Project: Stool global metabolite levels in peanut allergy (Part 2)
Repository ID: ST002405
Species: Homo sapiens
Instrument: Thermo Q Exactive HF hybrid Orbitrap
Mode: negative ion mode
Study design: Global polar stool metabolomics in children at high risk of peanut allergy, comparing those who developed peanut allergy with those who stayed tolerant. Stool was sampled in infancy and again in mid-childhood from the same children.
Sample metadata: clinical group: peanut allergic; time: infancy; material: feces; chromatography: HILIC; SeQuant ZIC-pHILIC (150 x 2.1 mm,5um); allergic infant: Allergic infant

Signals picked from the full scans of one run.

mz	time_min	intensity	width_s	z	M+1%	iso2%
179.100	8.73	2.3e5	15	-	-	-
151.059	8.73	2.2e5	7	-	-	-
131.034	8.73	1.6e5	13	-	-	-
111.019	8.73	1.1e5	32	-	-	-
371.132	8.73	7.8e4	19	-	-	-
329.074	8.75	8.5e4	12	-	-	-
336.094	8.78	1.7e5	18	-	-	-
103.039	8.78	1.3e5	9	-	-	-
150.991	8.78	1.2e5	9	-	-	-
74.990	8.78	5.0e4	13	-	-	-
96.976	8.78	4.9e4	19	-	-	-
300.353	8.80	1.1e5	18	-	-	-
171.052	8.80	8.9e4	8	-	-	-
372.116	8.80	7.1e4	21	-	-	-
143.071	8.80	5.5e4	12	-	-	-
176.997	8.80	4.9e4	11	-	-	-
152.986	8.83	3.3e5	10	-	-	-
85.028	8.83	9.6e4	45	-	-	-
132.066	8.83	7.6e4	16	-	-	-
182.046	8.83	6.6e4	11	-	-	-
293.034	8.83	6.2e4	16	-	-	-
179.078	8.83	6.1e4	15	-	-	-
389.168	8.83	5.5e4	16	-	-	-
178.991	8.83	5.4e4	16	-	-	-
123.901	8.83	4.9e4	16	-	-	-
177.082	8.83	4.7e4	17	-	-	-
157.050	8.85	1.8e5	33	-	-	-
398.130	8.85	1.7e5	42	-	-	-
223.026	8.85	1.5e5	15	-	-	-
232.082	8.85	1.5e5	15	-	-	-
197.081	8.85	1.4e5	15	-	-	-
283.039	8.85	1.3e5	15	-	-	-
116.035	8.85	1.2e5	9	-	-	-
143.034	8.85	9.7e4	15	-	-	-
412.110	8.85	7.5e4	12	-	-	-
199.007	8.85	6.1e4	14	-	-	-
142.050	8.85	5.9e4	13	-	-	-
98.036	8.85	5.6e4	13	-	-	-
396.162	8.85	5.4e4	15	-	-	-
321.130	8.85	5.1e4	23	-	-	-
